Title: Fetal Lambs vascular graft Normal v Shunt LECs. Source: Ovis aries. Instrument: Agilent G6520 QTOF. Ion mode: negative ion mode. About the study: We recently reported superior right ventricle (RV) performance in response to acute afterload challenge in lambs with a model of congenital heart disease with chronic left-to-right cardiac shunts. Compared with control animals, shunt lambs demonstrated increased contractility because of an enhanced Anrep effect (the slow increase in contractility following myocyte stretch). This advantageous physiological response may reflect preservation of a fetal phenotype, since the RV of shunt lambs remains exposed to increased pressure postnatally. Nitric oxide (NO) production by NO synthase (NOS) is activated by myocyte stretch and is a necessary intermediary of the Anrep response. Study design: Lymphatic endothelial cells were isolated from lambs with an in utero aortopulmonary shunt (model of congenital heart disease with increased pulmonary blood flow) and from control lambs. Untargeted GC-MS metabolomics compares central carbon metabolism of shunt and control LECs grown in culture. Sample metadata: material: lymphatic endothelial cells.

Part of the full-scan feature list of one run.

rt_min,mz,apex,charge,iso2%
2.96,421.226,1.7e5,1,8
2.98,464.313,1.5e4,-,-
2.98,465.307,1.3e4,1,-
2.98,321.210,5.1e3,1,-
3.00,773.534,1.5e4,-,-
3.00,307.195,6.3e3,1,-
3.01,462.298,1.4e4,1,-
3.01,775.546,7.7e3,-,-
3.01,526.292,5.8e3,-,-
3.01,480.308,5.3e3,-,-
3.03,747.518,4.0e4,1,14
3.03,293.180,1.9e4,1,-
3.03,500.277,1.6e4,1,11
3.03,478.293,1.1e4,1,-
3.03,761.534,4.8e3,1,17
3.05,221.023,8.8e3,-,-
3.05,436.282,7.1e3,1,-
3.05,524.277,6.1e3,1,-
3.06,349.205,9.0e3,1,-
3.08,279.163,5.6e3,-,-
3.10,339.199,8.1e3,1,-
3.11,265.148,3.4e4,1,7
3.11,367.357,2.4e4,1,-
3.11,250.144,1.1e4,-,-
3.11,217.011,4.9e3,-,-
3.13,465.291,8.4e3,-,-
3.15,325.184,2.6e4,1,-
3.16,365.342,7.3e4,1,-
3.18,311.167,2.3e4,1,9
3.18,269.147,1.6e4,-,-
3.18,339.326,1.5e4,1,-
3.18,387.325,8.7e3,1,-
3.20,130.087,2.4e5,1,1
3.20,363.326,1.0e4,1,-
3.21,179.056,8.0e4,-,-
3.21,296.135,6.8e4,-,-
3.21,310.149,1.9e4,-,-
3.21,161.045,7.9e3,-,-
3.21,361.309,6.7e3,-,-
3.23,337.311,2.6e4,1,-
3.23,359.294,1.9e4,1,-
3.23,239.074,8.9e3,-,-
3.23,335.294,5.1e3,-,-
3.23,318.116,5.0e3,1,-
3.25,243.061,7.3e3,-,-
3.25,355.277,5.7e3,-,-
3.26,311.295,1.9e4,1,-
3.26,297.141,1.6e4,-,-
3.26,357.280,1.1e4,1,-
3.28,333.278,1.7e4,1,-
3.28,298.149,5.6e3,-,-
3.30,325.276,4.6e3,-,-
3.31,331.264,1.0e5,1,-
3.31,309.279,3.4e4,1,-
3.31,299.258,6.0e3,-,-
3.31,319.261,4.8e3,1,-
3.33,327.233,9.6e4,1,-
3.35,329.248,1.4e5,1,-
3.35,911.565,9.2e3,1,-
3.35,209.085,9.0e3,-,-
3.35,909.549,5.0e3,1,-
3.36,283.265,4.7e5,1,2
3.36,307.263,1.4e4,1,-
3.36,295.263,8.6e3,-,-
3.38,885.551,1.8e5,1,18
3.40,305.247,4.3e4,1,-
3.40,883.534,3.5e4,1,-
3.41,303.233,1.7e5,1,-
3.41,871.535,1.4e4,1,24
3.41,249.016,7.2e3,-,-
3.43,281.249,3.3e5,1,-
3.43,269.248,2.0e4,1,-
3.43,861.549,6.7e3,1,-
3.45,301.217,2.5e4,1,-
3.45,857.518,1.1e4,1,-
3.46,248.972,1.5e4,-,-
3.46,271.228,1.1e4,1,-
3.46,859.532,5.0e3,1,-
3.48,279.233,7.0e4,1,-
3.51,255.233,3.3e5,1,2
3.51,559.302,1.4e4,1,11
3.51,267.233,1.1e4,1,-
3.51,277.215,5.5e3,1,-
3.53,253.217,3.1e4,1,-
3.53,557.287,2.4e4,1,-
3.55,555.272,2.5e4,1,-
3.55,241.217,1.1e4,1,-
3.55,118.076,7.3e3,-,-
3.56,243.196,5.9e3,-,-
3.58,258.923,1.3e4,1,-
3.60,254.929,9.0e4,1,72
3.60,533.286,9.2e3,-,-
3.61,227.201,1.9e4,1,-
3.61,531.272,1.5e4,1,-
3.61,509.288,8.6e3,-,-
3.61,373.174,4.9e3,1,-
3.63,116.072,1.1e6,1,-
3.63,255.132,5.0e4,1,-
3.63,187.007,1.4e4,1,10
3.63,239.127,8.1e3,1,-
3.63,271.107,4.8e3,-,-
3.68,298.147,4.8e3,-,-
3.71,89.025,1.4e4,-,-
3.73,172.991,1.7e4,1,7
3.73,277.146,7.5e3,1,-
3.73,113.024,5.7e3,-,-
3.76,299.258,8.3e3,1,-
3.78,199.170,8.7e3,1,-
3.85,366.108,6.2e3,-,-
3.88,217.011,4.9e3,-,-
3.90,293.176,2.8e4,1,-
3.90,297.243,1.0e4,-,-
3.90,613.394,5.4e3,-,-
3.91,433.332,2.2e4,1,-
3.91,175.043,7.5e3,-,-
3.91,215.033,5.2e3,1,-
3.93,367.105,2.3e4,-,-
3.93,171.139,1.1e4,1,-
3.95,368.115,5.1e3,-,-
4.00,271.227,6.2e3,1,-
4.01,207.067,4.6e3,-,-
4.05,369.120,9.8e3,-,-
4.08,253.124,7.8e3,-,-
4.10,157.123,3.9e4,1,-
4.10,249.021,4.8e3,-,-
4.11,1151.705,5.8e3,1,31
4.11,249.018,4.9e3,-,-
4.13,344.134,1.6e4,1,-
4.13,157.037,5.2e3,-,-
4.15,303.132,7.8e3,1,-
4.16,164.072,1.2e5,1,-
4.16,147.045,1.0e4,-,-
4.20,129.056,2.4e4,-,-
4.20,599.319,1.9e4,1,11
4.21,487.174,3.1e4,1,28
4.21,836.542,2.0e4,1,-
4.21,834.528,1.6e4,1,-
4.21,207.008,6.3e3,-,-
4.23,838.558,1.2e4,1,24
4.23,143.107,1.2e4,-,-
4.23,243.172,8.5e3,1,-
4.23,125.024,5.8e3,-,-
4.25,204.981,2.9e4,1,-
4.25,148.044,1.1e4,-,-
4.26,307.112,3.9e5,1,6
4.26,615.230,4.3e4,1,16
4.26,229.135,3.3e4,1,-
4.26,498.288,1.1e4,1,12
4.26,619.288,6.0e3,1,-
4.28,812.543,9.2e3,1,-
4.28,187.133,6.2e3,-,-
4.28,637.212,4.8e3,1,16
4.30,814.558,9.3e3,1,-
4.30,446.173,8.7e3,1,11
4.30,233.093,8.6e3,1,-
4.30,329.096,5.5e3,-,-
4.31,370.107,1.5e4,1,9
4.31,810.528,7.9e3,1,-
4.31,329.093,5.9e3,-,-
4.33,788.544,4.9e4,1,13
4.35,786.528,1.3e4,1,-
4.56,242.176,1.3e4,-,-
4.56,201.032,5.5e3,-,-
4.60,130.054,5.0e3,-,-
4.65,192.066,3.7e4,1,-
4.70,198.074,7.0e3,-,-
4.78,156.064,8.1e3,-,-
4.78,235.007,5.7e3,-,-
4.81,221.015,7.4e3,-,-
4.96,203.082,1.3e4,-,-
4.96,147.060,5.0e3,-,-
5.01,114.056,9.2e3,-,-
5.06,201.036,1.0e4,-,-
5.11,248.973,1.1e4,-,-
5.13,182.045,4.1e4,1,-
5.13,138.056,1.3e4,-,-
5.21,239.077,7.7e3,1,-
5.25,180.065,1.7e4,1,-
5.28,267.073,2.2e4,1,-
5.28,271.003,1.7e4,-,-
5.28,249.015,5.2e3,-,-
5.30,124.007,1.6e5,1,6
5.33,181.966,1.8e4,1,36
5.38,215.032,1.3e4,1,-
5.40,292.059,5.7e3,-,-
5.41,236.021,5.1e3,-,-
5.43,145.062,7.5e4,1,-
5.43,206.011,6.3e3,-,-
5.48,213.049,9.4e3,-,-
5.50,127.048,1.0e4,-,-
5.50,102.957,7.0e3,-,-
5.50,157.012,4.7e3,-,-
5.51,127.001,3.8e4,1,-
5.51,205.018,6.5e3,-,-
5.51,358.995,5.2e3,-,-
5.53,348.965,9.1e3,-,-
5.53,440.998,4.9e3,-,-
5.55,209.005,6.8e3,-,-
5.55,221.007,6.6e3,-,-
5.56,455.013,1.5e4,1,-
5.58,203.020,2.0e4,1,-
5.58,291.007,1.3e4,-,-
5.58,537.016,1.1e4,1,-
5.58,430.968,8.2e3,-,-
5.58,309.067,6.7e3,-,-
5.58,512.971,6.5e3,-,-
5.60,141.017,1.8e5,-,-
5.60,387.025,4.1e4,-,-
5.60,227.065,2.6e4,-,-
5.60,469.028,2.5e4,1,-
5.60,373.010,2.0e4,-,-
5.60,223.020,1.8e4,1,-
5.60,391.071,7.1e3,-,-
5.60,619.015,6.2e3,1,-
5.60,473.073,5.3e3,-,-
5.61,59.014,3.9e4,1,-
5.61,305.022,3.5e4,1,-
5.61,266.962,5.4e3,-,-
5.61,594.972,5.0e3,1,-
5.61,170.043,4.7e3,-,-
5.65,551.031,1.5e4,-,-
5.65,198.975,6.6e3,-,-
5.65,235.007,6.1e3,-,-
5.66,142.020,8.3e3,-,-
5.66,388.029,5.2e3,-,-
5.68,608.987,7.6e3,-,-
5.70,362.981,2.3e4,1,38
5.70,633.031,8.0e3,-,-
5.70,335.033,7.2e3,-,-
5.71,444.984,1.7e4,-,-
5.71,280.978,1.5e4,-,-
5.71,526.986,1.1e4,1,44
5.71,282.975,5.3e3,-,-
5.73,446.982,6.9e3,-,-
5.75,499.038,5.1e3,1,-
5.78,417.036,8.9e3,-,-
5.80,171.027,2.7e4,-,-
5.80,504.938,6.0e3,-,-
5.83,116.972,5.5e4,1,-
5.86,502.942,8.6e3,-,-
5.88,420.939,1.2e4,1,65
5.88,89.025,9.0e3,-,-
5.88,584.944,6.2e3,-,-
5.90,146.983,1.6e4,-,-
5.90,480.894,5.9e3,-,-
5.91,980.018,3.9e5,1,-
5.91,880.022,6.1e3,-,-
5.91,148.981,5.5e3,-,-
5.95,201.037,1.9e4,1,-
5.95,257.075,9.5e3,-,-
5.96,118.969,1.9e4,-,-
5.96,235.010,5.9e3,-,-
5.96,562.897,4.9e3,-,-
5.98,982.021,1.5e4,-,-
5.98,256.933,8.3e3,-,-
5.98,560.899,5.4e3,-,-
5.98,263.033,4.6e3,-,-
6.00,338.937,1.5e4,-,-
6.00,377.083,4.9e3,1,48
6.05,340.934,1.0e4,-,-
6.06,478.898,5.8e3,-,-
6.08,258.930,5.2e3,-,-
6.10,538.852,5.0e3,-,-
6.13,398.892,7.6e3,-,-
6.15,314.892,1.1e4,-,-
6.20,396.895,7.3e3,-,-
6.23,249.020,7.0e3,-,-
6.25,316.889,1.1e4,-,-
6.28,374.847,5.2e3,-,-
6.28,232.889,5.0e3,-,-
6.36,207.009,7.2e3,-,-
6.36,806.985,6.0e3,-,-
6.38,221.023,1.1e4,-,-
6.43,290.848,9.1e3,-,-
6.53,294.842,5.9e3,-,-
6.55,292.845,1.2e4,-,-
6.73,235.007,5.2e3,-,-
6.75,806.990,5.5e3,-,-
6.86,210.841,9.6e3,-,-
6.86,324.762,5.2e3,-,-
6.90,502.631,1.2e4,-,-
6.90,500.635,9.2e3,-,-
6.90,326.759,9.1e3,-,-
6.90,558.594,9.1e3,-,-
6.90,504.629,8.8e3,-,-
6.90,442.676,8.8e3,-,-
6.90,798.417,6.2e3,-,-
6.90,154.880,4.8e3,-,-
6.91,221.019,8.6e3,-,-
6.91,59.025,5.6e3,-,-
6.91,294.827,4.8e3,-,-
6.95,240.962,6.8e3,-,-
6.96,805.888,2.8e4,-,-
6.96,705.911,6.6e3,-,-
6.96,242.959,4.6e3,-,-
7.01,207.006,5.6e3,-,-
7.05,218.099,7.0e3,-,-
7.08,185.993,1.7e4,-,-
7.10,187.991,6.1e3,-,-
7.16,255.223,5.3e3,-,-
7.20,279.220,5.0e3,-,-
7.25,965.874,6.0e4,-,-
7.30,966.172,4.6e3,1,-
7.31,208.843,1.0e4,-,-
7.36,94.933,2.6e4,-,-
7.36,852.276,6.5e3,1,-
7.38,124.013,1.6e4,-,-
7.41,562.531,1.8e4,-,-
7.41,796.323,1.6e4,-,-
7.41,442.639,1.6e4,-,-
7.41,281.235,8.1e3,-,-
7.43,794.326,1.9e4,-,-
7.43,444.635,1.7e4,-,-
7.43,738.375,6.8e3,-,-
7.43,790.335,6.3e3,-,-
7.43,1086.068,5.5e3,-,-
7.45,92.937,4.0e4,-,-
7.45,324.743,8.0e3,-,-
7.45,734.383,6.6e3,-,-
7.45,1030.112,6.4e3,1,-
7.45,212.835,6.2e3,-,-
7.45,498.592,6.1e3,-,-
7.45,910.226,5.6e3,-,-
7.45,129.044,5.5e3,-,-
7.45,330.733,5.4e3,-,-
7.45,566.526,4.7e3,-,-
7.48,266.792,4.0e4,-,-
7.48,558.537,1.6e4,-,-
7.48,792.330,1.4e4,-,-
7.48,272.783,1.3e4,-,-
7.48,210.838,1.2e4,-,-
7.48,618.483,1.2e4,1,97
7.48,678.429,1.0e4,-,-
7.50,128.041,8.7e4,-,-
7.50,268.789,6.5e4,-,-
7.50,982.863,2.9e4,-,-
7.50,502.585,2.2e4,-,-
7.50,145.065,2.2e4,1,-
7.50,150.890,1.8e4,-,-
7.50,504.581,1.6e4,-,-
7.50,326.740,1.6e4,-,-
7.50,676.433,9.3e3,-,-
7.50,680.426,7.4e3,-,-
7.50,1028.117,7.4e3,-,-
7.50,622.476,7.0e3,-,-
7.50,384.689,6.9e3,-,-
7.50,854.272,6.7e3,-,-
7.50,795.330,4.9e3,-,-
7.50,800.318,4.7e3,-,-
7.51,240.969,5.7e3,-,-
7.58,982.020,8.8e3,-,-
7.73,119.036,2.5e4,-,-
8.00,1015.983,7.8e3,-,-
8.05,255.233,6.5e3,1,-
8.06,248.976,4.7e3,-,-
8.13,996.011,8.7e3,-,-
8.20,967.999,7.6e3,-,-
8.25,124.007,1.8e4,1,-
8.40,281.249,9.4e3,-,-
8.41,982.991,5.1e4,-,-
8.41,279.233,5.9e3,-,-
8.50,151.055,1.8e4,-,-
8.60,800.413,6.2e3,-,-
8.61,983.994,1.1e4,-,-
8.65,884.357,5.1e3,-,-
8.70,798.416,1.4e4,-,-
8.73,1000.274,5.0e3,-,-
8.76,566.581,6.3e3,-,-
8.81,969.299,5.4e3,-,-
8.83,560.590,3.2e4,-,-
8.83,674.512,5.9e3,-,-
8.83,971.294,5.5e3,-,-
8.86,326.759,2.2e4,-,-
8.90,792.425,1.9e4,-,-
8.91,912.337,9.0e3,1,-
8.93,911.339,5.9e3,-,-
8.95,796.419,2.2e4,-,-
8.95,883.358,6.0e3,-,-
8.96,127.051,5.0e3,-,-
8.98,92.928,4.5e4,-,-
8.98,562.587,2.7e4,-,-
9.00,498.637,8.0e3,-,-
9.01,210.842,1.4e4,-,-
9.01,170.833,1.2e4,1,-
9.01,738.460,9.1e3,-,-
9.03,145.062,5.2e4,1,2
9.06,558.593,2.2e4,-,-
9.08,94.925,2.8e4,-,-
9.08,168.836,7.4e3,-,-
9.10,154.881,7.8e3,-,-
9.10,974.289,4.8e3,-,-
9.11,736.463,1.2e4,-,-
9.11,212.839,7.3e3,-,-
9.13,854.378,9.5e3,-,-
9.13,882.360,6.5e3,-,-
9.13,174.828,4.7e3,-,-
9.15,96.922,5.2e3,-,-
9.15,740.457,4.9e3,-,-
9.16,504.628,2.3e4,-,-
9.16,248.972,5.8e3,-,-
